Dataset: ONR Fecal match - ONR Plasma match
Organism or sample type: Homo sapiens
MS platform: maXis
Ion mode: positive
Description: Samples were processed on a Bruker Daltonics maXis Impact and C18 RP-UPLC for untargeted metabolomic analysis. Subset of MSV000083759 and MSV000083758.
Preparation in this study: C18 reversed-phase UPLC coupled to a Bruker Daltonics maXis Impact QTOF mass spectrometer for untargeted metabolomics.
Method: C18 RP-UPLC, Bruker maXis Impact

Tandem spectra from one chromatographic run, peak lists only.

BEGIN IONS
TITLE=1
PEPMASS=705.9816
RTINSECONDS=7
705.9799 32
685.9716 4
645.0098 12
644.0094 100
622.0273 10
603.0333 4
602.0236 18
582.0151 4
END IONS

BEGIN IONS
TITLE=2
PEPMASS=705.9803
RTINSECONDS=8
705.9808 42
665.9913 5
645.0117 12
644.0093 100
602.0231 25
582.0151 7
END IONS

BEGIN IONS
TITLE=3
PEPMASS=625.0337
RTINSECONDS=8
623.0320 18
622.0291 100
558.0170 4
540.0059 11
477.9889 4
475.9941 2
455.9874 2
393.9716 2
END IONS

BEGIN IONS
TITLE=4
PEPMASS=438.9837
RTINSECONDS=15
404.0120 12
403.0072 100
399.0003 2
396.9909 3
382.0232 4
381.0224 24
353.0279 3
337.0367 6
335.0260 3
323.0215 4
261.0445 5
256.8222 3
255.0308 7
222.8883 3
207.0127 4
203.0504 3
199.9902 11
198.8622 3
196.8625 3
191.0396 6
164.9293 9
162.0512 3
154.9691 5
140.9026 6
138.9067 3
126.9729 3
82.9445 4
80.9483 10
END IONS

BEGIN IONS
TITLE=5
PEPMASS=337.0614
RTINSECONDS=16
337.0609 100
280.0575 6
279.0556 77
261.0448 13
247.0638 8
235.0650 8
233.0513 21
221.0866 7
221.0507 11
217.0561 10
205.0279 5
204.0808 4
204.0238 84
203.0759 30
203.0405 3
191.0762 4
190.0085 5
189.0611 8
182.0451 4
178.0081 31
175.0452 25
164.0292 5
160.0336 11
146.0185 38
138.0520 14
134.0191 5
132.0027 57
103.9852 4
END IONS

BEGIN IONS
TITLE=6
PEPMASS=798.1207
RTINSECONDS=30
713.9154 2
623.0181 2
622.0248 19
315.0746 4
178.1064 6
177.1038 18
161.0775 13
160.0756 100
END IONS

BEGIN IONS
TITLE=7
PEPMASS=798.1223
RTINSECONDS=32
644.0121 4
622.0265 15
177.1033 24
161.0772 12
160.0760 100
END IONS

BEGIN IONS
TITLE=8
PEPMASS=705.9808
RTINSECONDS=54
705.9787 31
645.0199 11
644.0076 100
602.0276 7
582.0082 5
END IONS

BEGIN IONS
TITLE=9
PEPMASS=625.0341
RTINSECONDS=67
623.0317 18
622.0287 100
558.0159 4
540.0059 12
477.9899 4
475.9935 3
393.9707 2
END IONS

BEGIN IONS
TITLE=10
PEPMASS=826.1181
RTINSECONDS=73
624.0345 2
623.0317 14
622.0291 100
206.1008 2
205.0972 13
189.0736 4
188.0702 33
146.0596 2
END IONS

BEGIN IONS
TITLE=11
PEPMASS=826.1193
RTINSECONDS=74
624.0321 3
623.0323 14
622.0291 100
206.0987 2
205.0970 14
189.0746 4
188.0699 35
END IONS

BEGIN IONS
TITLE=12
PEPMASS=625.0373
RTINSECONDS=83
623.0317 18
622.0289 100
558.0172 3
540.0059 12
477.9904 4
475.9940 2
455.9872 2
393.9706 2
END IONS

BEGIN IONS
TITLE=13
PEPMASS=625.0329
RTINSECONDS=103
623.0320 18
622.0287 100
558.0166 4
540.0060 12
477.9900 4
475.9942 2
393.9716 2
END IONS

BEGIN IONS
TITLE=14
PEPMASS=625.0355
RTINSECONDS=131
623.0322 18
622.0287 100
558.0165 4
540.0057 11
477.9890 4
475.9934 2
455.9877 2
393.9704 2
END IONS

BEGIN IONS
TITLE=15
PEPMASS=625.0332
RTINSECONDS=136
623.0320 18
622.0288 100
558.0168 4
540.0063 11
477.9893 4
475.9938 3
455.9879 2
393.9709 2
END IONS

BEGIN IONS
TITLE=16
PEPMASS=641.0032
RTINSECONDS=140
602.0232 100
END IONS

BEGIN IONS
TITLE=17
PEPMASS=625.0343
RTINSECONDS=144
623.0318 18
622.0287 100
558.0168 4
540.0059 12
477.9895 4
475.9933 2
455.9875 2
393.9706 2
END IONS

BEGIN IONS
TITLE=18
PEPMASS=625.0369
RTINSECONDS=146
623.0320 18
622.0287 100
558.0165 3
540.0058 11
477.9889 4
475.9939 2
455.9877 2
393.9708 2
END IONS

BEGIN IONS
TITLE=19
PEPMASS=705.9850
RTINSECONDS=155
705.9796 23
685.9793 5
645.0137 15
644.0076 100
622.0325 13
602.0236 20
END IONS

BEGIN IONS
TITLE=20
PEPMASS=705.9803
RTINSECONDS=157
705.9819 21
685.9691 7
645.0181 11
644.0092 100
622.0309 7
602.0123 17
418.9767 5
309.0781 5
END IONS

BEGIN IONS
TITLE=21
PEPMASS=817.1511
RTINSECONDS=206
780.1613 3
644.0138 29
622.0266 3
197.1337 16
196.1305 100
END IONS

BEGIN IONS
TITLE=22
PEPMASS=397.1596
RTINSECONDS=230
397.1596 100
362.1896 2
361.1837 7
259.1130 1
234.1462 2
231.0551 2
183.0909 1
113.0195 2
89.0595 1
END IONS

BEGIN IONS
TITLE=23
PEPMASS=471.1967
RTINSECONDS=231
471.1966 100
436.2219 2
435.2196 11
353.0919 1
318.0650 1
311.0793 1
259.1155 1
156.0773 1
END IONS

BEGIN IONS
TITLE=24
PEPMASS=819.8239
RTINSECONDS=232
819.8241 61
780.8363 2
780.3434 5
779.8452 4
772.8406 3
772.3398 12
771.8392 39
771.3373 82
770.8350 100
762.3338 5
761.8276 6
749.8166 2
734.1649 2
727.2928 2
726.7996 4
678.3021 6
677.8048 10
643.7904 3
643.2993 5
636.1887 5
446.2554 3
445.2505 5
436.1415 2
175.1189 8
END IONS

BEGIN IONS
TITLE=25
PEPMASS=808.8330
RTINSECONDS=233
808.8293 36
761.2717 15
760.8464 13
760.3452 25
759.8425 30
759.4196 25
758.4138 50
666.8115 19
646.3344 40
645.3330 100
614.2009 17
596.1982 16
575.2945 15
574.2953 65
446.2566 19
445.2522 90
442.1577 23
428.1419 19
424.1479 15
414.1610 17
354.0681 20
313.1143 39
285.1174 13
256.0938 43
242.0771 15
187.0713 19
175.1194 26
159.0766 14
END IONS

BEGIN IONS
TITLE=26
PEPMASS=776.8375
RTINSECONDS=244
741.2798 10
740.2848 23
724.2535 8
723.2608 8
685.3514 27
684.3486 71
627.3262 21
594.2164 15
498.1946 15
497.1984 40
481.2574 15
480.2537 59
480.1792 13
382.1728 28
354.1766 14
337.1524 26
333.1878 100
268.1287 22
246.1553 29
244.0923 11
240.1333 42
230.0770 25
229.1285 12
175.1191 39
158.0926 10
120.0810 20
87.0537 9
72.0813 8
END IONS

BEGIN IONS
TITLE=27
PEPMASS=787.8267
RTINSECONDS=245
787.8243 100
779.3411 4
734.2719 4
685.3434 3
684.3441 4
646.7548 4
644.0146 6
634.2126 8
597.2469 7
582.2725 4
521.1663 3
520.1839 8
519.1870 4
481.2581 4
447.1935 5
418.1701 4
417.1788 7
405.1324 4
333.1918 13
240.1314 6
235.1046 4
175.1182 24
120.0812 16
END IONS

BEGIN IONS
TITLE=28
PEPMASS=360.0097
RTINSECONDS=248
341.2383 79
341.1551 96
284.1395 81
233.0693 100
218.0967 93
89.0593 83
END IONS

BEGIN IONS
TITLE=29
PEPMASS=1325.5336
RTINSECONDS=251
1325.5247 11
1221.4969 15
1220.4851 36
1075.4274 14
1074.4238 22
1073.4154 67
1056.4092 12
1045.4307 17
927.3525 20
926.3471 49
909.3244 24
908.3304 10
870.3270 12
869.3282 39
853.2937 10
852.3079 15
741.2905 33
740.2848 100
722.2676 15
612.2415 19
611.2403 31
602.2036 14
594.2147 10
586.2499 17
497.1960 27
373.1355 10
268.1300 10
244.0935 10
END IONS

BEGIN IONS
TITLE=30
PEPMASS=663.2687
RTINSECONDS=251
660.2360 3
622.0302 19
611.2369 6
566.2228 3
540.0154 3
498.2088 4
497.2023 9
430.1593 4
412.1450 4
382.1775 5
344.1208 4
337.1464 3
299.0985 4
268.1293 7
253.1189 12
241.0807 5
240.1335 8
230.0754 6
177.1001 5
129.0994 3
121.0822 5
120.0807 100
106.0492 3
END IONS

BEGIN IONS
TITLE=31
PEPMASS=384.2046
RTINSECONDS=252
384.2022 100
382.1951 14
313.2046 19
295.1958 14
265.1841 11
140.0670 12
89.0597 16
END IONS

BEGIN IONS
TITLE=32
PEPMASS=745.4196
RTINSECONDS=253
745.4203 100
705.9860 2
END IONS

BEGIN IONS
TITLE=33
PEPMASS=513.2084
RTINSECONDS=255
513.2055 100
478.2382 6
477.2285 12
453.1810 4
399.1480 4
397.1629 3
END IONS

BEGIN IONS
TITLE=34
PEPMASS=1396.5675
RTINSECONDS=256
1396.5679 23
1379.5508 12
1307.5212 16
1222.4879 13
1221.4857 30
1220.4863 39
1075.4199 18
1074.4177 54
1073.4188 83
1056.3914 13
1046.4219 14
1045.4220 21
927.3505 29
926.3500 64
909.3224 26
870.3275 30
869.3282 64
852.3030 25
742.2837 12
741.2859 42
740.2853 100
723.2596 12
657.2892 39
612.2407 15
611.2433 35
497.1992 28
430.1577 13
382.1718 18
END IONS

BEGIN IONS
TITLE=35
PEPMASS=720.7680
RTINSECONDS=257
720.7679 91
719.2590 16
718.7600 42
718.2595 78
717.7585 100
709.7514 6
709.2514 12
708.7529 5
685.7525 9
685.2479 15
683.2429 9
682.7396 11
682.2398 16
673.7328 7
616.2216 5
615.7220 7
550.2266 8
542.1882 7
527.6771 6
527.1755 9
519.1812 8
483.1519 6
482.6542 11
470.1604 7
469.6632 14
434.1468 6
177.0874 17
120.0803 54
END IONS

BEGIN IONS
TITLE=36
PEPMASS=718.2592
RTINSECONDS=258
718.2546 100
709.2466 6
685.7464 6
685.2538 9
683.2438 9
682.7366 22
682.2404 10
673.2449 6
585.2015 8
584.6877 7
549.1785 8
542.6833 7
542.1921 8
527.6744 12
527.1754 19
492.1457 6
491.6526 8
483.1527 8
482.6539 9
470.1635 13
469.6621 22
461.1543 9
434.6517 9
434.1462 9
240.1361 13
235.1062 7
177.0856 19
120.0810 47
END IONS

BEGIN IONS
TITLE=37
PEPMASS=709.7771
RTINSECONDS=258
701.7505 3
701.2669 4
679.2687 7
608.2239 5
571.2136 4
550.2250 6
523.6774 3
347.1404 4
346.1381 11
337.1476 4
324.1559 10
268.1324 4
240.1366 5
235.1072 10
231.0600 3
217.0988 3
207.1142 9
199.0656 4
178.0916 11
177.0859 50
169.0613 5
159.0751 12
121.0830 9
120.0803 100
90.0546 4
87.0565 4
72.0799 3
END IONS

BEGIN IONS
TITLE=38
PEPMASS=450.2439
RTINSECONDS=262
450.2429 100
447.7301 10
447.2301 6
323.2226 4
304.2000 4
133.0834 5
END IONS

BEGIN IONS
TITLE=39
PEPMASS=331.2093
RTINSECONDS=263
331.2083 100
329.1920 5
301.1158 3
283.1065 1
268.0955 1
256.1163 3
255.1126 18
253.0939 1
242.1030 1
241.0976 1
240.0894 3
238.0857 1
228.0882 1
227.1177 3
227.0824 3
217.0811 1
213.0998 1
212.1020 1
211.0926 1
210.0893 1
199.1221 1
186.0569 1
169.0858 1
149.0591 1
83.0858 1
END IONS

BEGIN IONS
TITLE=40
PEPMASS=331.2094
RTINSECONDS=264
331.2087 100
329.1929 8
301.1184 2
273.1655 1
256.1177 3
255.1125 15
247.0806 1
241.0978 3
240.0885 5
227.1174 5
227.0832 1
226.0710 1
212.0975 1
210.0913 1
199.1234 1
187.0850 1
163.0924 1
119.0860 1
END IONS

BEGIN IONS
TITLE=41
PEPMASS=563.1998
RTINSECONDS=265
563.1998 100
530.2301 1
529.2180 3
528.2279 4
527.2239 13
492.2518 1
491.2456 2
453.1909 1
389.2291 1
351.1141 1
345.1841 2
END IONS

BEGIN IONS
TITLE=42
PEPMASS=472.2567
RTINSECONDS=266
472.2563 100
470.2746 7
470.1848 3
469.2771 6
453.2665 3
308.2165 3
177.1126 3
142.9393 6
133.0860 4
89.0595 3
END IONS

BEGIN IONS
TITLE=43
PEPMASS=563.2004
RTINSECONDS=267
563.2000 100
561.2885 3
560.2938 2
529.2244 2
528.2284 4
527.2211 13
492.2520 2
491.2440 2
463.1041 2
390.2397 2
389.2292 13
387.2053 2
369.1987 2
217.0302 5
END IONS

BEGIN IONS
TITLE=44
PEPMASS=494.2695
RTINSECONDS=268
494.2694 100
492.2971 6
492.1660 17
491.7650 2
491.2627 3
491.1600 55
464.2603 1
455.1845 6
453.1969 2
333.2196 1
332.2203 4
315.1523 1
301.1939 1
133.0870 2
89.0604 3
END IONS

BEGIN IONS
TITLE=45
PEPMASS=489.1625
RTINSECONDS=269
489.1623 100
455.1850 4
454.1847 2
453.1862 11
417.2098 1
385.0484 1
355.0462 1
343.1749 1
333.0638 1
END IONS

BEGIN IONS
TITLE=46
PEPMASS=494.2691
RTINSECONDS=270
494.2690 9
492.1649 27
491.1606 100
455.1901 5
453.1848 4
332.2233 6
END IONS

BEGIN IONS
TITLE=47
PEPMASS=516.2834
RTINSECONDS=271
516.2820 100
514.2664 2
513.7719 3
513.2717 4
333.0626 3
279.0735 2
221.1378 3
166.0887 2
144.0791 2
133.0852 3
END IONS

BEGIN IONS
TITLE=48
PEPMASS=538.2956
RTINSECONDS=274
538.2976 100
536.1151 4
535.2888 5
271.2083 4
177.1100 5
89.0629 4
END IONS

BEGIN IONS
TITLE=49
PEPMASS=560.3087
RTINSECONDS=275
560.3088 100
557.8011 1
557.2989 1
389.2274 1
388.2192 2
387.2128 11
375.0615 1
347.2209 2
329.2203 1
221.1383 1
217.1012 1
199.0191 1
177.1139 2
144.0797 2
133.0868 3
END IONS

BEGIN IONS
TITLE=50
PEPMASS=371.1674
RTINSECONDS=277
371.1669 100
355.9528 3
311.9589 3
247.9339 4
229.0705 3
138.9861 2
123.0810 3
111.0450 3
END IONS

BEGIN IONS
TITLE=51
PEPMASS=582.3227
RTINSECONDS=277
582.3220 100
579.8225 1
558.0220 2
177.1097 2
166.0853 1
144.0762 3
133.0858 1
END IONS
